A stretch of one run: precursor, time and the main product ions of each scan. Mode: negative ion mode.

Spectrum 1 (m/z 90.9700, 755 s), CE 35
50.002 3
59.966 1
62.902 1
64.005 1
70.017 1
74.990 9
81.086 1
90.970 100

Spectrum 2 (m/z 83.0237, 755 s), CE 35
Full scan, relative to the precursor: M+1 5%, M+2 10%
56.000 1
63.938 1
83.024 100

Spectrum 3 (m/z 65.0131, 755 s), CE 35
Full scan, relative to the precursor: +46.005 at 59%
63.961 1
64.005 2
64.969 2
65.013 100

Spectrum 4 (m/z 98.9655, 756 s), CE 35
55.007 74
60.992 100
65.059 60
75.943 58

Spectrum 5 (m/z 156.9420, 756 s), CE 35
74.993 5
90.970 100
93.053 9
156.942 6

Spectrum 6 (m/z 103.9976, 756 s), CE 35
60.008 47
63.916 6
72.008 54
74.023 100

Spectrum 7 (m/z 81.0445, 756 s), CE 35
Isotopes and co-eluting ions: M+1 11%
62.963 2
64.018 5
65.013 17
78.958 26
81.045 100

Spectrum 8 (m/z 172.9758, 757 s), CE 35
74.993 45
90.970 97
131.082 4
132.056 6
132.983 90
154.946 100
155.946 3
172.976 78

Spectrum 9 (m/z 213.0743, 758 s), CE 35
63.961 10
64.969 22
65.968 2
66.965 1
92.049 3
93.053 3
136.043 2
137.046 2
141.001 3
142.004 4
146.097 1
147.100 8
148.112 2
149.115 11
156.012 2
157.015 2
213.078 100

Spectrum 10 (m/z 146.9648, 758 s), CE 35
61.987 100
85.028 6
87.008 6
129.018 4

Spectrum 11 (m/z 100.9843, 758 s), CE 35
50.904 7
56.994 32
58.029 25
60.992 14
74.993 100

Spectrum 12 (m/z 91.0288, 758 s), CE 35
50.002 24
64.018 6
66.984 7
69.974 5
74.990 100
91.029 95

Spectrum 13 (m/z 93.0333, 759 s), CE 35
65.013 2
65.038 2
65.997 1
66.017 1
73.010 7
74.990 2
76.038 1
90.970 2
93.033 100

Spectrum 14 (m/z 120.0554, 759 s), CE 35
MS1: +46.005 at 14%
59.057 4
61.987 53
75.922 4
120.056 100

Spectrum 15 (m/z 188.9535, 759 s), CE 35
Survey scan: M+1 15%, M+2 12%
56.995 9
61.987 5
74.993 18
90.970 5
143.864 7
148.961 100
160.878 4
161.875 42
174.940 8
188.954 11

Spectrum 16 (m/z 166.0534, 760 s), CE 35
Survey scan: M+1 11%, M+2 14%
79.956 47
80.964 3
122.024 2
122.032 1
166.053 100

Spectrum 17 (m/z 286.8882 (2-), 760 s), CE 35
61.987 7
74.993 31
180.957 14
206.937 12
224.947 21
226.883 6
227.923 9
240.912 30
246.930 47
246.943 9
253.902 14
260.909 55
264.943 6
273.899 100
274.399 16
286.888 39
304.936 10
495.841 8

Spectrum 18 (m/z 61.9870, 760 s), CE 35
61.987 100
61.995 18

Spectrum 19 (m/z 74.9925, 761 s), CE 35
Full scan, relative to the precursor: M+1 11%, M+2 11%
59.966 1
74.993 100

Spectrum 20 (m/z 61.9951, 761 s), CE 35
61.987 100
61.995 18

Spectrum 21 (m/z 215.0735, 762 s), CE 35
65.957 12
66.965 20
74.993 5
92.049 2
93.053 4
138.039 3
142.996 4
144.000 5
144.008 6
147.100 6
148.961 50
149.115 13
149.961 2
159.011 2
174.940 11
188.954 5
192.951 8
215.074 100

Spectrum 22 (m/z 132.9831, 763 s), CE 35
65.013 4
69.039 1
74.990 5
74.992 7
89.042 1
91.029 3
93.000 18
95.102 1
103.919 2
106.040 3
132.983 100

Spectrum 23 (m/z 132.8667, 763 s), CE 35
64.972 1
65.013 2
74.990 3
74.993 5
82.040 1
84.924 1
91.029 3
92.024 1
93.000 9
99.852 1
103.919 1
106.040 2
106.048 1
115.021 1
132.867 100

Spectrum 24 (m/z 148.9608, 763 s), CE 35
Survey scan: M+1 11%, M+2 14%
74.993 63
90.932 2
148.961 100

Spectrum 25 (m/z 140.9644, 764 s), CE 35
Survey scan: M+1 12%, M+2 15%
63.961 4
74.993 100
140.965 3

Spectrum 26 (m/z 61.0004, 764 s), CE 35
60.992 100

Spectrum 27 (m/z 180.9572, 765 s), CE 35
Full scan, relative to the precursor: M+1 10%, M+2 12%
74.993 100
93.033 7
140.965 44
158.975 14
180.957 4

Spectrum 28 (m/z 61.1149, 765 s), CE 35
60.992 100

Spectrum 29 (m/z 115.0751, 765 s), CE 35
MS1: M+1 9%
59.013 6
71.013 17
71.049 25
73.039 14
74.993 61
75.968 5
78.888 6
83.100 5
85.902 5
115.075 100

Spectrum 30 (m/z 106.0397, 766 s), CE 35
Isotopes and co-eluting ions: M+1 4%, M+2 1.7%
59.995 2
64.018 12
65.013 16
79.029 1
102.922 1
103.919 1
106.040 100

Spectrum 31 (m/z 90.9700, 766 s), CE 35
50.002 2
59.966 1
67.036 1
69.919 1
74.990 9
90.970 100

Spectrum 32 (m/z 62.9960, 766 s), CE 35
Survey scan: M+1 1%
62.996 100

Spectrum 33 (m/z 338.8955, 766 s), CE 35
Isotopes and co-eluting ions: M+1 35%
61.987 4
206.952 8
214.933 4
217.079 13
246.944 4
256.890 20
256.947 4
272.865 4
272.924 47
280.906 4
290.897 7
298.903 17
312.860 5
312.917 48
316.914 15
320.884 4
325.869 4
338.896 100

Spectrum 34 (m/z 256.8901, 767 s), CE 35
74.993 12
90.970 5
148.961 3
150.958 2
164.939 9
190.918 59
190.974 8
208.929 10
230.911 32
230.967 6
234.909 6
248.921 5
256.890 100

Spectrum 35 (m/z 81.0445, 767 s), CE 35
62.963 3
64.018 4
65.013 18
78.958 45
81.045 100

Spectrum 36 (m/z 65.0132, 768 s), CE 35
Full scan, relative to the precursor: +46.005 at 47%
57.086 1
65.013 100

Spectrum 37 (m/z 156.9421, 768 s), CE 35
74.993 5
90.970 100
93.053 9
156.942 5

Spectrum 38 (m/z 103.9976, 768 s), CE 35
54.969 10
60.008 100
72.008 14
74.023 11
87.085 10

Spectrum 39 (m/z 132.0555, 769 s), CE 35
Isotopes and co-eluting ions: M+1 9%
65.013 9
67.029 41
71.013 10
74.993 4
76.000 3
78.051 3
81.045 12
88.039 100
90.034 4
91.029 69
93.000 7
102.922 5
105.045 21
114.019 9
115.003 31
132.056 52

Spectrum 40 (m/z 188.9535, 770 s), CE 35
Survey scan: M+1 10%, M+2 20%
56.995 8
74.993 17
90.970 6
132.983 3
148.961 100
174.940 10
188.954 13

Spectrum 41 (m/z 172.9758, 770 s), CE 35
74.993 48
90.970 94
91.029 3
129.055 3
132.056 6
132.983 100
133.984 4
154.946 90
154.958 14
172.976 94

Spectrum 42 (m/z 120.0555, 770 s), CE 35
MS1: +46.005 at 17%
61.987 29
65.013 3
65.997 3
72.052 2
72.910 2
75.931 2
79.029 3
117.123 2
120.056 100

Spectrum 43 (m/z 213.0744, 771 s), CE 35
63.961 10
64.969 20
65.968 1
66.965 1
92.049 3
93.053 3
136.043 2
137.046 1
141.001 3
142.004 5
146.097 1
147.100 7
148.112 2
149.116 12
156.012 2
157.015 2
213.078 100

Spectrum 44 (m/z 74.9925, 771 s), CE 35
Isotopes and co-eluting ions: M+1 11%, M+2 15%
59.966 1
74.993 100

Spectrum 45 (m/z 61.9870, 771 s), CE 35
61.987 100
61.995 19

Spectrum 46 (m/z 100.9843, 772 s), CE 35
53.985 6
56.995 36
58.029 16
58.947 6
60.992 13
63.962 6
63.986 7
74.993 100
76.952 8

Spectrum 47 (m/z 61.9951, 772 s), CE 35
61.987 100
61.995 20

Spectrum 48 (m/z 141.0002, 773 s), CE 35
63.961 5
74.993 100
141.001 3

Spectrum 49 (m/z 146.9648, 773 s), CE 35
57.033 9
61.987 100
85.028 26
87.008 38
101.023 5
103.039 8
105.045 5
129.018 31

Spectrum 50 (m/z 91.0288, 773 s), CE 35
50.002 27
59.966 12
74.989 80
91.029 100

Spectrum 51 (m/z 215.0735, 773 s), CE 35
65.957 9
66.965 21
74.993 4
92.049 3
93.053 4
138.038 3
139.042 2
142.996 4
144.000 5
144.008 4
147.100 8
148.961 49
149.116 13
159.011 2
174.940 12
188.954 6
192.951 7
215.074 100

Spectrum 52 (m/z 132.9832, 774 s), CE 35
65.013 5
66.885 1
67.029 2
74.990 3
74.993 9
82.040 3
91.029 3
92.024 2
92.032 2
93.000 17
106.040 6
126.957 2
132.983 100

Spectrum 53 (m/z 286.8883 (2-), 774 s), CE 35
61.987 8
74.993 26
180.957 16
206.937 20
219.045 12
224.948 21
227.923 9
240.914 36
246.930 49
253.902 16
260.909 51
261.410 9
264.943 7
273.899 100
274.400 23
286.888 34
304.935 9
495.839 10

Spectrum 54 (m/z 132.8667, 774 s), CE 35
54.954 1
65.013 3
74.990 1
74.992 5
87.018 1
87.099 1
91.029 2
92.032 1
93.000 13
106.040 4
132.867 100

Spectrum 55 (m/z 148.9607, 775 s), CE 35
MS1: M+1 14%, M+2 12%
74.993 60
75.993 2
148.961 100

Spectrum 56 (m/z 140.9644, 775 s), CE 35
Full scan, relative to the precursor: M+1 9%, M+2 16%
63.961 4
74.993 100

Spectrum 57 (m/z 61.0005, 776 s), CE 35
60.992 100

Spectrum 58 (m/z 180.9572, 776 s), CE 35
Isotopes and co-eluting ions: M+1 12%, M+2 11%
74.993 100
140.965 44
158.975 16
180.957 4

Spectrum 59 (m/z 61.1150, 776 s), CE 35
60.992 100

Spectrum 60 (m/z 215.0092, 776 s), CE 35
65.957 15
66.965 29
74.993 7
92.049 3
93.053 5
132.983 3
138.038 3
142.997 5
144.000 6
144.008 6
147.100 12
148.961 67
149.115 17
159.011 4
174.940 15
188.954 7
192.951 12
215.009 100

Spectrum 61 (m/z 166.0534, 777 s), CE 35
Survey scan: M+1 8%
79.956 49
80.964 3
122.032 4
166.053 100

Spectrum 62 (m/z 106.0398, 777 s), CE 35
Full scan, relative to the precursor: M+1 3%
59.995 2
64.018 10
65.013 14
79.029 1
87.924 1
102.922 1
103.919 2
106.040 100

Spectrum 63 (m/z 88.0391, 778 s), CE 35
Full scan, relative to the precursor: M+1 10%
53.202 11
56.776 11
60.750 10
66.752 10
69.665 17
72.684 12
79.459 15
83.638 11
88.039 100

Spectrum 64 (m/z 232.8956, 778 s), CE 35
57.027 8
67.925 9
74.993 53
83.049 31
115.023 9
118.933 9
148.961 27
150.958 19
174.941 13
192.951 11
192.972 39
194.193 9
206.952 19
214.913 17
214.926 13
219.906 45
219.934 14
232.895 100

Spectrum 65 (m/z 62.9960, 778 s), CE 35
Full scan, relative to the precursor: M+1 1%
62.996 100

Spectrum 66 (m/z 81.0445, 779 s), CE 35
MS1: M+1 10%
62.963 3
64.018 6
65.013 19
78.958 39
81.045 100

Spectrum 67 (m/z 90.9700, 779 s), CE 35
50.002 2
59.966 1
73.049 1
74.990 8
90.970 100

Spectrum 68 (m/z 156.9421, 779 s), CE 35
74.993 5
90.970 100
93.053 8
156.942 5

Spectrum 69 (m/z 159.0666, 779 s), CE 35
61.987 19
65.013 23
74.993 82
76.990 24
78.918 100
85.028 9
90.970 34
92.966 21
93.053 14
97.028 13
106.040 21
115.039 14
115.075 9
118.040 11
118.941 8
119.048 9
132.056 21
159.067 27

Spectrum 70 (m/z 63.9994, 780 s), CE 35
63.961 3
63.991 100
63.999 23

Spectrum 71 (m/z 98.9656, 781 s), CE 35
63.997 85
82.099 65
82.953 100
96.976 89

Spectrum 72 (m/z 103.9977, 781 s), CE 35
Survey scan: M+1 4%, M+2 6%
60.008 100
64.031 14
72.008 14
75.941 13

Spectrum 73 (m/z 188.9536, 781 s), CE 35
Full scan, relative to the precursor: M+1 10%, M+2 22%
56.995 7
74.993 16
90.970 6
132.983 3
148.961 100
174.940 9
188.954 12

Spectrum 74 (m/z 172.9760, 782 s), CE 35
74.993 51
90.970 100
91.029 3
111.008 10
132.056 6
132.983 96
133.984 4
149.962 3
154.946 73
154.958 12
172.976 87

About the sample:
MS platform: Q Exactive
Method: HILIC negative mode DDA
Run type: blank
Dataset: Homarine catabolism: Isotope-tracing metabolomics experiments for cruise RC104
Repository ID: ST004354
